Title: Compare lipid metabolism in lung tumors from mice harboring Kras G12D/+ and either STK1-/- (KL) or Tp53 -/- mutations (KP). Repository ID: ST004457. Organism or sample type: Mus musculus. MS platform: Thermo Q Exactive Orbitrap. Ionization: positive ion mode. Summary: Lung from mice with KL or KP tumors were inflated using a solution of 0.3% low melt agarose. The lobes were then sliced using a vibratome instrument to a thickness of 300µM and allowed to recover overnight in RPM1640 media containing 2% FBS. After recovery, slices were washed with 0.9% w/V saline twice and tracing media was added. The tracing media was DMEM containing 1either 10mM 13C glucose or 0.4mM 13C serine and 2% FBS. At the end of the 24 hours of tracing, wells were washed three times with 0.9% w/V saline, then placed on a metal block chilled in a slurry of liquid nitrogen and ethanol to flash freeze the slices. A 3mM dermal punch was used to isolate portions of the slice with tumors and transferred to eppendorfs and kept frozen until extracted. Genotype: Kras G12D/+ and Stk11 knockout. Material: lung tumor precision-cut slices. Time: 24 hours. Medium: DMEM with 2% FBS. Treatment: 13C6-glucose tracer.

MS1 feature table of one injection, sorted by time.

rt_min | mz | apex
12.19 | 1515.191 | 1.7e6
12.20 | 1536.169 | 4.4e6
12.20 | 583.508 | 3.0e6
12.20 | 1434.089 | 2.6e6
12.20 | 1517.200 | 1.7e6
12.20 | 1551.154 | 1.6e6
12.20 | 1521.234 | 1.5e6
12.20 | 730.538 | 1.2e6
12.21 | 1508.106 | 6.7e6
12.21 | 1525.250 | 1.3e6
12.21 | 1507.091 | 1.1e6
12.22 | 1552.166 | 6.3e6
12.22 | 1424.047 | 3.9e6
12.22 | 1512.172 | 3.1e6
12.22 | 1543.213 | 1.3e6
12.22 | 1545.218 | 1.0e6
12.22 | 731.542 | 9.7e5
12.23 | 1451.062 | 4.7e6
12.23 | 1463.112 | 4.6e6
12.23 | 757.621 | 4.2e6
12.23 | 553.568 | 2.4e6
12.23 | 571.578 | 2.3e6
12.23 | 781.633 | 1.4e6
12.23 | 1550.150 | 1.2e6
12.24 | 1533.207 | 5.9e6
12.24 | 787.674 | 5.5e6
12.24 | 1578.183 | 2.0e6
12.24 | 1547.250 | 1.9e6
12.24 | 1551.265 | 1.8e6
12.24 | 798.540 | 8.5e5
12.24 | 791.688 | 4.8e6
12.24 | 785.667 | 4.2e6
12.24 | 790.684 | 2.5e6
12.24 | 1534.119 | 2.0e6
12.24 | 1427.064 | 1.3e6
12.24 | 1549.258 | 1.2e6
12.24 | 821.616 | 9.3e5
12.25 | 1492.133 | 5.1e6
12.25 | 783.661 | 3.0e6
12.25 | 1566.145 | 1.5e6
